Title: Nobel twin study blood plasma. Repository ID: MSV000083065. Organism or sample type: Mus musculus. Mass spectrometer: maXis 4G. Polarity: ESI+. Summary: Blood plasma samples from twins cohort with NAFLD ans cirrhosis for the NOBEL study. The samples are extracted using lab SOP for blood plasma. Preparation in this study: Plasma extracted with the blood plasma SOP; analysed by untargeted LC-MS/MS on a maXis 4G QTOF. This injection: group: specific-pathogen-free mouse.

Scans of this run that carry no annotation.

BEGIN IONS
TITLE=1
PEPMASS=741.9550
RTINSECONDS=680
109.0981 7
123.0427 5
126.0581 12
138.0583 8
144.0696 12
154.0561 7
184.0744 100
204.0857 27
215.0560 12
226.0430 6
264.2687 33
265.2722 6
279.0930 6
282.2808 19
290.0863 21
466.3421 6
601.5338 7
603.5370 7
605.5546 8
630.6204 11
631.6171 6
673.5413 6
END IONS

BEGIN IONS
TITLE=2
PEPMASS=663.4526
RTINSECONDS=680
121.0150 15
124.0913 13
137.0101 27
147.1159 18
177.1607 12
184.0735 43
203.1443 13
327.0821 50
383.1382 37
384.1447 15
421.7662 12
439.2027 44
440.2032 31
495.2624 100
496.2770 55
497.2739 12
551.3258 31
607.3882 48
643.5902 33
644.6006 13
661.3306 15
663.4534 81
END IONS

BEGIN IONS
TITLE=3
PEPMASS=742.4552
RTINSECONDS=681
97.0639 7
125.0006 12
138.0571 20
144.0659 14
179.0338 15
184.0745 100
186.0756 24
197.0421 12
204.0896 38
229.1141 8
252.2678 14
264.2696 67
281.1016 7
282.2798 9
290.0841 17
405.2228 8
412.7746 13
413.7927 9
421.7802 8
547.1545 7
740.4174 7
742.4521 14
END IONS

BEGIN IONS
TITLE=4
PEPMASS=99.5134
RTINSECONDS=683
79.0000 11
80.0001 19
88.0055 100
89.0021 24
93.0060 14
97.0102 57
98.0082 27
END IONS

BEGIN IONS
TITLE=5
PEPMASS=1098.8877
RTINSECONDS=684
87.1000 5
135.1166 5
153.0846 5
182.9845 7
184.0728 26
309.2848 5
419.2700 43
433.2586 9
435.2745 5
437.2169 8
437.2861 6
437.3085 6
438.2815 5
439.2675 7
496.3598 100
497.3607 44
498.3682 6
749.4952 5
808.5757 11
809.5723 6
1097.2133 6
1098.8859 35
END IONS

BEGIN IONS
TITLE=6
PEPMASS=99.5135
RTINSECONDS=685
78.9999 12
80.9944 6
88.0039 63
89.0023 13
97.0114 100
98.0039 17
END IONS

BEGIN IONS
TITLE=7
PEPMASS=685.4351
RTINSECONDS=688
137.0573 3
163.0137 3
184.0667 4
207.0981 4
209.0608 3
225.0437 3
250.9717 3
268.9989 2
272.0648 3
282.1715 2
295.1150 3
353.2808 4
355.0890 3
357.3016 3
424.3153 2
498.6731 3
533.0189 2
683.2358 3
683.3546 3
683.4476 10
683.5026 3
685.4341 100
END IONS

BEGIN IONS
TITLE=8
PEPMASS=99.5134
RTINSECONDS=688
79.0016 26
83.9974 6
88.0053 26
89.0037 13
97.0105 100
98.0085 19
END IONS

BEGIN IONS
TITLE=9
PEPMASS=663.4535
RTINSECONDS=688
123.1212 6
251.0553 14
280.2686 7
307.1111 9
325.9391 7
327.0771 81
328.0826 20
383.1440 17
384.1487 11
391.3079 7
436.3092 7
439.2013 52
440.2062 11
495.2664 100
496.2748 46
497.2762 11
551.3318 35
552.3176 17
607.3918 20
608.3911 18
643.5889 7
663.4501 79
END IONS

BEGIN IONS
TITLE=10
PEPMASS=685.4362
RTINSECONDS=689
149.1315 3
184.0781 3
267.1303 2
287.0614 2
315.2936 2
339.1512 3
353.2539 3
353.2849 7
369.1958 2
396.2844 2
480.1129 3
487.3855 2
501.7062 2
504.3516 2
519.1884 2
552.3425 3
557.8219 2
603.5186 2
642.4569 2
665.4418 2
683.4392 6
685.4347 100
END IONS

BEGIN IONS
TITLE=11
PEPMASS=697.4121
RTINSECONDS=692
89.0588 9
121.0957 9
155.0703 18
186.9776 11
201.1690 8
205.0166 12
213.1215 10
227.1003 8
237.1566 8
273.1316 8
282.0526 8
293.1458 9
327.0981 8
369.3658 9
427.3097 12
441.4580 10
449.2519 8
449.3435 8
501.3896 10
694.6432 13
695.5447 12
697.4093 100
END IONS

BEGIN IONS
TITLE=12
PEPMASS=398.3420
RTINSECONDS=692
97.1039 14
121.1033 16
125.0009 38
131.0942 23
137.0965 16
159.1149 12
161.0962 22
165.1619 14
175.1139 20
180.0961 18
184.0721 100
193.1210 15
203.1803 18
221.2243 13
250.2480 13
261.1130 13
264.2718 38
265.2822 12
266.1713 16
334.6504 14
383.3289 31
394.9824 14
END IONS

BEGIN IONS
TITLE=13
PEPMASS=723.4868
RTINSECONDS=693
123.0792 5
125.0012 4
144.0714 3
147.1198 4
184.0748 15
327.0760 11
383.1392 8
384.1407 5
439.2073 15
440.2066 7
495.2667 16
496.2724 3
551.3302 20
552.3294 4
607.3946 7
663.4539 38
664.4564 19
685.4394 100
686.4348 56
687.4520 6
703.4814 4
END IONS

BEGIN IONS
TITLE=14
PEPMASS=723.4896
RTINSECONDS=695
86.0989 3
184.0747 11
185.0753 5
327.0763 4
383.1431 9
439.1991 12
495.2666 18
496.2764 3
551.3234 11
607.3857 9
663.4532 20
664.4496 10
665.4587 4
685.4363 100
686.4358 35
721.4864 3
END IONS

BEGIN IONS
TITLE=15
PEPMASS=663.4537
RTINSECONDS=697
147.1150 4
184.0742 4
231.0608 4
251.0476 19
252.0488 4
327.0793 54
328.0801 7
383.1402 41
384.1364 8
439.2057 62
440.2097 17
495.2658 100
496.2653 21
497.2722 10
551.3309 33
552.3350 10
553.3334 7
607.3907 48
608.3952 8
661.4019 4
661.4562 6
663.4515 82
END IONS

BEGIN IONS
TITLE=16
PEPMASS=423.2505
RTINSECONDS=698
140.0061 18
155.0018 23
170.9945 22
184.0721 25
184.9889 24
187.0278 25
189.0086 26
197.0785 27
209.0818 17
283.1232 17
352.6865 16
359.2101 56
360.2152 24
361.2044 46
377.2213 100
378.2235 28
395.2327 87
396.2302 37
397.2270 22
399.2143 23
400.2334 24
401.2330 29
END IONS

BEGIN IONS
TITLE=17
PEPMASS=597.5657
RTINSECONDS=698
77.0032 4
85.1016 4
117.0390 7
131.0938 4
165.0516 5
184.0752 8
198.9865 4
265.0982 5
293.1514 4
331.2974 4
345.2838 14
388.1505 4
425.2889 4
426.2976 4
436.7995 4
445.3169 5
462.2680 5
594.3128 5
594.3771 5
595.2690 5
595.3096 5
597.5612 100
END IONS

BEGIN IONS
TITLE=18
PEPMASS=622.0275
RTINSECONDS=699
97.1035 3
210.9182 4
228.9116 3
232.9222 3
246.9201 3
247.9334 5
248.9163 3
267.9426 6
269.9393 3
287.9451 4
329.9537 3
331.9532 3
352.9474 3
413.9784 3
455.9863 5
457.9838 3
540.0079 18
541.0052 3
558.0150 5
619.4108 3
620.4097 13
622.0280 100
END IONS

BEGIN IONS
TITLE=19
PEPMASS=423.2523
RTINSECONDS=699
157.0183 24
174.9895 37
177.0193 28
177.0891 36
184.0737 51
199.0235 26
227.0592 24
239.0513 24
334.1631 27
337.1646 100
341.2063 40
345.1518 24
359.2150 47
360.2151 27
361.2051 52
377.2285 61
378.2295 24
379.2257 25
389.7056 28
395.2294 53
400.2318 41
421.1672 33
END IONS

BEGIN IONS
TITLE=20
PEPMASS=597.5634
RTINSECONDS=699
92.9678 10
109.1034 8
112.1246 10
123.0416 7
169.0327 9
184.0726 21
267.1015 7
267.2383 9
268.0613 8
279.1313 8
300.0425 7
311.3092 10
383.3254 8
418.9995 10
436.6552 9
453.2456 8
507.3645 10
587.4041 10
594.4006 12
595.2691 11
595.3404 8
597.5629 100
END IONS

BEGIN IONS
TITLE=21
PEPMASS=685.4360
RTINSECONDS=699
81.0712 1
108.0444 1
139.1492 1
184.0726 2
223.0645 1
288.0066 1
291.1205 1
309.2091 1
367.1936 1
373.1097 1
377.2216 1
385.1416 1
418.1948 1
427.1996 1
540.2720 1
556.9721 1
573.5002 1
601.4760 1
665.4872 1
683.3168 1
683.4401 1
685.4354 100
END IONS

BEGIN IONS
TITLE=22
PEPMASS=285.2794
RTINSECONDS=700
85.1003 14
89.0643 12
102.0662 15
103.0748 11
107.0709 14
113.1373 16
121.0992 5
126.9676 9
131.1093 16
181.0854 18
187.1693 13
209.1145 14
211.0799 12
217.8765 6
221.1835 5
228.1525 14
228.2277 10
233.9014 5
243.1144 17
261.8940 14
265.1385 9
285.2782 100
END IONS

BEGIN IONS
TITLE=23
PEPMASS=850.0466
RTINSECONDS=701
80.0796 4
86.0964 6
125.0000 5
146.9805 7
184.0733 100
185.0773 6
187.0911 5
221.9477 4
224.1100 4
227.9241 12
228.9189 4
245.0048 4
276.1295 4
288.1248 4
319.9346 4
379.9706 5
544.9648 4
614.3045 4
807.9940 59
808.9971 21
847.5741 5
850.0543 9
END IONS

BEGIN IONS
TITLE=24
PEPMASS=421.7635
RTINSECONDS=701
86.0978 67
125.0013 36
125.0682 22
140.9838 35
163.0160 26
170.9927 23
179.1057 26
183.0389 26
184.0726 21
184.9903 29
225.0513 32
276.2877 23
282.0652 21
334.1752 27
337.1714 100
338.1653 45
345.6849 26
354.1769 22
359.2086 24
377.2209 21
382.2045 27
395.2242 44
END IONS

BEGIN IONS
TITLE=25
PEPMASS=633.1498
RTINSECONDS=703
123.0427 4
184.0746 4
210.0079 3
223.0673 2
224.0631 4
225.0601 5
227.0441 3
282.0551 2
285.0112 3
287.0074 4
297.0831 4
299.0693 3
343.0089 2
356.0653 3
357.0724 4
371.1093 2
372.0988 3
373.1034 10
447.1401 5
505.3459 2
631.5469 3
633.1479 100
END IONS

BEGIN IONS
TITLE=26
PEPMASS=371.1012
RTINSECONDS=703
91.0617 23
101.0575 13
111.0423 15
129.0554 24
135.1228 15
149.0458 23
151.0244 13
163.0693 16
224.1001 17
250.9699 53
266.9964 38
268.9805 20
282.2208 13
283.0315 20
285.0089 93
313.1661 17
355.0671 100
356.0672 92
357.0693 36
369.1853 18
369.2320 13
369.3596 31
END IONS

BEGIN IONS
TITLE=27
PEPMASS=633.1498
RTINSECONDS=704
122.0325 2
150.0458 3
207.0344 4
223.0646 2
224.0651 4
225.0564 8
239.0949 4
255.1231 3
265.0238 2
267.0035 3
285.0103 5
301.0616 4
355.0686 5
356.0704 4
357.0690 9
371.1018 7
372.1076 5
373.1009 11
447.1175 4
631.3447 3
631.4311 5
633.1487 100
END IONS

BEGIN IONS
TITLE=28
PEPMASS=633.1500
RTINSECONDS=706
92.0614 7
99.0432 6
101.0626 7
119.0864 7
131.0718 8
159.1163 6
223.0901 6
225.0533 7
250.1356 6
282.0596 7
361.0327 7
371.1344 7
373.0916 7
373.8749 6
385.2856 7
423.1928 7
425.2109 6
447.1059 10
502.3282 6
506.3551 9
631.5588 10
633.1501 100
END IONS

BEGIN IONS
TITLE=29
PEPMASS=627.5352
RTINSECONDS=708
85.1019 11
86.0979 8
119.0832 12
141.1245 10
184.0655 11
189.1606 9
209.0053 9
223.0669 16
225.0408 9
266.9992 11
283.0316 10
299.0558 16
341.3052 22
342.3048 8
355.0723 12
371.1050 28
372.1021 9
398.2448 9
429.0839 10
625.2961 13
625.3517 9
627.5319 100
END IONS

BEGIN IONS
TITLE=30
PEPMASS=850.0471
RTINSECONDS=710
86.1002 5
124.9995 21
146.9843 9
179.0392 5
184.0733 100
185.0770 6
213.1661 6
220.1011 6
236.9635 6
239.0929 5
321.9251 5
337.9399 9
461.1996 5
543.9612 11
569.2872 7
583.9590 5
583.9938 6
808.0028 92
808.9955 14
847.5500 8
847.5946 9
850.0444 11
END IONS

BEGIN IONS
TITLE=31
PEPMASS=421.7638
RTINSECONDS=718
86.1002 53
97.0232 24
124.9993 56
131.0020 22
163.0203 33
164.0195 22
167.0031 25
170.9953 21
184.0751 88
185.0116 25
189.0072 33
199.0269 39
200.9985 30
213.0408 23
225.0388 30
239.0555 33
241.0569 33
253.0720 24
294.1398 24
337.1670 100
339.1683 48
421.7650 21
END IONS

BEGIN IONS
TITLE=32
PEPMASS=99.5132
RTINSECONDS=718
76.9364 4
77.9333 6
79.0000 12
88.0064 40
89.0038 28
93.0031 8
97.0111 100
97.1141 9
98.0076 16
END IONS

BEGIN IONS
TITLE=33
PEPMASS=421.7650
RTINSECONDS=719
86.1007 31
121.1027 25
123.0431 42
166.9988 33
170.9934 24
183.0532 27
184.0766 90
187.0072 38
190.9991 25
203.0164 37
210.9787 25
225.0428 27
227.0425 36
229.0403 36
239.0596 47
283.1230 36
288.8164 27
335.1656 30
337.1663 100
338.1669 46
339.1682 44
352.1850 27
END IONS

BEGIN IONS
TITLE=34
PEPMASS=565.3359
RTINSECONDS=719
140.0665 6
162.1348 7
163.1025 7
184.0728 11
203.0104 7
212.0909 7
219.0978 7
247.0262 8
268.2671 7
270.8376 8
282.2784 12
282.3042 7
309.1717 8
310.3152 12
327.3540 11
414.4759 9
415.3589 7
419.2010 8
506.3665 7
516.2540 7
563.3084 7
565.3363 100
END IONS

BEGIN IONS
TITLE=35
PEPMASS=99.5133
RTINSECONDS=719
79.0007 18
88.0054 66
89.0024 36
97.0097 100
97.0505 4
98.0070 34
END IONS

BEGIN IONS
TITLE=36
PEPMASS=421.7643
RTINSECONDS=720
86.0962 69
95.0844 37
122.9776 19
125.0010 71
163.0146 39
164.9962 24
165.1634 18
184.0769 68
187.0083 19
196.9947 23
199.0050 28
199.0278 32
209.0630 31
227.0559 23
229.0371 19
257.9952 25
335.1511 19
337.1680 100
361.2047 19
367.2083 24
400.7359 19
419.2486 25
END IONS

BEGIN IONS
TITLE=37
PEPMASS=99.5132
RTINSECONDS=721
79.0020 9
79.9983 25
84.9921 5
88.0043 44
89.0037 56
93.9990 12
97.0102 100
98.0094 33
END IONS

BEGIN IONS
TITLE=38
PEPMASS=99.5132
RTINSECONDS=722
76.9312 11
78.9995 4
79.9978 18
88.0054 85
89.0013 19
91.0102 12
93.0024 9
97.0107 100
98.0082 34
END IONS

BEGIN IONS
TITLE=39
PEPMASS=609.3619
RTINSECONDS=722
86.0990 6
97.0933 7
125.0909 7
133.9914 6
195.1037 11
222.0578 7
264.2698 10
265.1573 9
267.0028 6
277.2065 6
285.0164 6
323.1426 7
323.3026 6
331.1542 6
345.1477 6
372.2897 6
382.1394 8
480.0563 7
606.4063 11
607.2653 6
607.3116 9
609.3617 100
END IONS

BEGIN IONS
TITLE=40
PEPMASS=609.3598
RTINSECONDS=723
81.0708 5
99.0655 5
109.1030 6
119.0836 5
123.0378 6
133.0598 5
136.1121 6
193.0024 7
204.1544 6
210.0900 5
230.0675 5
255.0857 5
371.0976 5
379.9680 5
401.0737 5
440.2014 5
451.3459 5
461.1650 8
543.6436 5
567.4588 5
604.6380 7
609.3622 100
END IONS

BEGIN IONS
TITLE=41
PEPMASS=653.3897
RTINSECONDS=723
126.0312 5
139.0443 6
169.0866 9
181.0851 9
184.0781 22
188.1045 8
193.0930 5
196.0740 8
199.9333 5
207.0094 5
235.1335 5
271.9980 6
301.0969 5
325.1697 5
338.1657 6
359.1638 6
386.3452 5
476.3860 5
555.3083 5
650.4387 7
651.4459 7
653.3831 100
END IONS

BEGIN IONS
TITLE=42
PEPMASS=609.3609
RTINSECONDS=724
83.0851 6
119.0833 6
183.0618 5
190.9908 5
199.0553 9
208.1047 6
223.0637 5
245.1427 5
247.0916 6
331.0549 5
391.2877 7
424.2185 5
429.5282 7
434.3127 5
438.3542 6
467.3675 6
475.1425 5
482.2561 5
520.6577 7
537.2269 6
607.3279 5
609.3604 100
END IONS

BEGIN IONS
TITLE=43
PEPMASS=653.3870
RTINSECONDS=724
133.0990 4
135.0440 5
164.0110 6
170.0587 5
181.0830 5
184.0755 23
207.0331 4
223.0846 7
271.1550 4
303.2833 5
309.1367 4
368.1792 4
383.2440 4
400.8183 4
416.3316 5
486.7122 5
489.0768 4
582.0546 5
650.4343 7
651.3825 5
651.4323 5
653.3871 100
END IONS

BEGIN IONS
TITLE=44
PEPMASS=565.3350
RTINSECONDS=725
123.0819 7
151.0760 6
153.0913 6
193.1187 8
207.0564 6
233.0202 6
239.0579 6
251.0814 8
268.1627 6
282.2772 8
310.3159 14
311.3213 8
316.1063 7
355.1290 6
449.2809 10
486.9240 6
487.1337 7
487.8415 6
520.1650 7
533.9917 7
563.3494 11
565.3317 100
END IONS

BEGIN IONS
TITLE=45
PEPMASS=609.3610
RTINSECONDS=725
87.0465 4
87.0962 4
104.1084 7
145.9836 6
154.9915 4
172.0723 6
183.0689 5
225.0464 4
267.9271 4
277.1348 5
287.1989 6
309.2934 6
355.0748 6
372.1015 5
384.3379 4
393.1969 5
437.3180 5
540.7196 4
581.8315 7
607.2498 5
607.3259 6
609.3638 100
END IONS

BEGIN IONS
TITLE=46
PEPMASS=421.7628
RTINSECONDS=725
86.0970 41
135.1156 20
148.9893 21
167.0049 15
169.9588 16
174.9962 15
181.0326 15
184.0729 100
189.0057 30
190.0197 20
199.0201 23
223.1013 30
223.9985 19
266.9576 21
281.1495 21
318.1749 17
334.1746 24
337.1682 80
338.1716 34
339.1514 16
401.1870 16
419.2782 20
END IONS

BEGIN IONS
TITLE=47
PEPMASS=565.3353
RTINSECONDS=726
93.0653 6
136.1209 5
149.0446 6
189.0841 5
190.9242 6
223.1303 6
226.8950 6
262.1159 6
281.2890 5
282.2758 14
283.2857 9
297.1310 7
310.3122 30
349.1740 7
433.3403 8
436.0975 5
473.7305 6
491.3083 6
496.6981 8
563.2153 7
563.2766 7
565.3339 100
END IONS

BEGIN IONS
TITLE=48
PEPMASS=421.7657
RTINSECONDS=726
86.0982 31
98.9741 24
118.9869 24
166.0648 41
169.0348 37
170.9947 35
174.9874 27
175.9903 24
184.0676 39
185.0452 24
189.0036 53
205.0521 40
229.0616 25
236.0359 28
239.0619 24
293.1248 24
334.1656 57
335.1483 33
337.1642 100
338.1696 38
339.1619 36
420.2512 28
END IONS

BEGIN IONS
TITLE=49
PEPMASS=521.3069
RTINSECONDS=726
95.0866 5
121.1026 5
133.0860 5
165.0225 6
177.1271 6
223.0613 7
231.0194 6
254.2556 7
255.0116 6
268.2924 5
273.9983 9
291.1079 8
299.0645 9
302.0639 6
347.1852 6
362.0522 7
388.1198 6
464.2630 6
504.4136 5
518.4562 5
519.3057 13
521.3099 100
END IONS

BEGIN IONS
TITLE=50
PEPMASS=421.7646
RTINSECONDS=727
86.0984 86
97.1022 30
123.0434 31
125.0017 51
128.9823 27
163.0150 34
174.9927 23
181.0524 38
184.0744 46
185.0121 22
189.0062 36
193.0314 27
211.0231 27
225.0425 33
235.1011 21
258.0090 37
321.2387 26
334.1716 53
337.1674 100
337.7905 28
420.2229 25
421.7584 26
END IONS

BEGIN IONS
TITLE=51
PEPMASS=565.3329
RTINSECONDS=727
95.0867 8
115.0720 7
169.0464 7
181.0826 5
206.1277 5
209.0770 5
226.0727 5
271.0187 6
282.2790 12
283.2877 8
294.2360 6
299.3135 8
310.3071 33
311.3088 7
323.3055 5
329.3539 6
393.1260 7
394.8977 5
471.1983 7
563.1822 5
563.3198 8
565.3347 100
END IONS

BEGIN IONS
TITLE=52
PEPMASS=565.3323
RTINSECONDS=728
99.1165 6
123.0322 7
139.0756 10
141.0927 6
195.1009 7
210.0805 8
222.9959 8
227.0868 7
251.1614 6
281.2962 7
282.2796 23
283.2867 8
284.2576 6
309.1254 11
309.3244 9
310.3060 16
329.1687 12
363.1374 6
562.3922 8
563.2625 8
563.4206 7
565.3357 100
END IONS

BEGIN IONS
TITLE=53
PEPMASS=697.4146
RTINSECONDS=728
133.0007 5
181.0925 6
184.0742 30
193.0834 5
280.1024 5
287.0212 5
311.2975 7
317.1871 6
317.2101 9
355.2268 5
367.3214 5
369.1841 5
372.1710 6
403.1873 5
419.1878 6
652.4126 5
676.6011 7
688.3961 5
694.5865 6
694.6268 7
695.7831 5
697.4092 100
END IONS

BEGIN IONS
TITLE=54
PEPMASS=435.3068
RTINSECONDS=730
86.0947 12
123.0483 13
156.0201 11
167.0450 13
169.0137 13
173.0122 20
180.9956 14
184.0747 100
185.0715 17
191.0039 11
197.0847 17
253.1048 12
260.0121 13
264.2731 15
302.1429 11
353.6906 15
369.1473 14
425.2946 20
426.3073 11
426.8032 17
433.2493 37
433.2921 21
END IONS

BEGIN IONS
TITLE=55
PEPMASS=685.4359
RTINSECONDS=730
86.0983 15
101.0245 15
121.1035 19
123.0409 26
135.1117 18
143.0003 17
179.0713 29
179.1088 14
184.0741 47
219.0983 15
255.1220 15
279.0110 15
339.1644 14
371.7769 15
372.0894 14
503.3429 16
505.3431 17
661.4590 16
671.6373 21
682.4023 15
682.4762 15
685.4340 100
END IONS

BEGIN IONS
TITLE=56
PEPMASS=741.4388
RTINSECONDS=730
81.0713 4
123.0431 7
142.0916 5
144.0643 6
163.0145 6
179.1197 5
181.0463 4
184.0736 77
185.0799 12
197.0820 8
200.0562 5
264.2577 5
395.2184 4
457.1674 5
463.2192 4
505.1083 4
506.3535 4
573.3941 7
605.5535 11
737.9908 5
738.4888 5
741.4375 100
END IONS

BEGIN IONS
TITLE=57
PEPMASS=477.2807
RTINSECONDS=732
87.0447 7
111.1157 6
124.0865 8
126.9679 6
185.0759 6
190.8998 7
232.0771 6
242.8518 7
265.2692 6
287.1230 11
288.1371 11
295.1118 6
351.0093 6
355.9784 8
375.2870 6
438.3208 6
446.3166 14
447.3452 6
455.0340 7
474.7207 8
475.4026 18
477.2833 100
END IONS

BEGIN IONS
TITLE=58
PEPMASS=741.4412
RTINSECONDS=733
124.9993 7
126.0547 4
135.0811 5
135.1182 6
184.0749 100
185.0802 4
204.0898 8
250.9617 4
257.1292 5
299.0673 7
374.0872 4
388.1725 5
407.1826 6
427.1387 5
460.9689 5
478.3546 4
504.1065 5
575.5006 6
594.3759 5
605.5767 6
655.3589 5
741.4402 62
END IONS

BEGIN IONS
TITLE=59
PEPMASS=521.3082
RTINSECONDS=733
98.0691 6
111.0753 10
123.0454 6
165.0938 7
181.0371 7
184.0767 6
195.0527 5
227.0656 6
235.1291 6
267.1181 6
272.9879 6
275.9679 6
289.1229 7
321.1790 8
335.1513 5
390.2455 7
450.7499 7
467.2168 6
518.2108 5
518.8484 6
519.3475 5
521.3082 100
END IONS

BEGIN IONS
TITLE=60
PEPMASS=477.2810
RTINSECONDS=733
85.1023 6
99.0301 5
123.0448 7
155.0143 7
199.9790 6
201.0250 5
237.1510 6
239.1112 6
251.0497 9
261.2654 5
293.1372 6
302.8020 5
326.7101 7
336.9391 6
358.0604 6
433.2985 5
447.3190 7
456.2852 6
458.3361 6
474.3844 8
475.3834 6
477.2866 100
END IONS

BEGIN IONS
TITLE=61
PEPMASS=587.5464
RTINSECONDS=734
95.0135 6
116.1297 6
163.0783 8
219.1347 6
266.1331 6
267.1258 8
294.2179 6
313.0779 7
323.1805 6
329.1624 5
364.0688 7
383.3239 11
398.3402 9
428.3044 6
440.0108 6
459.2660 10
531.4323 6
583.8288 6
584.2438 6
585.3256 9
585.5714 7
587.5461 100
END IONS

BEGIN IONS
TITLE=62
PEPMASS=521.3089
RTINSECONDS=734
83.0883 5
89.9541 5
97.0306 5
101.0601 5
107.0854 5
111.1173 5
253.1019 7
259.0772 7
298.2545 5
299.0561 10
307.1529 5
344.3200 6
349.1953 5
378.2753 6
387.1714 6
440.3134 7
491.7464 6
518.5982 7
519.2726 7
519.3152 5
519.4744 6
521.3067 100
END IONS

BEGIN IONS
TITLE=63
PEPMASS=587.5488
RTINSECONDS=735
118.0930 4
141.0552 4
148.0056 3
177.1132 3
181.0853 4
184.0715 6
189.0104 3
217.1584 3
270.8018 4
323.2460 3
334.0135 4
383.2375 3
392.9241 3
397.2169 5
426.3214 4
442.3040 6
464.1476 4
506.3578 3
581.2937 3
585.2903 9
585.4752 4
587.5477 100
END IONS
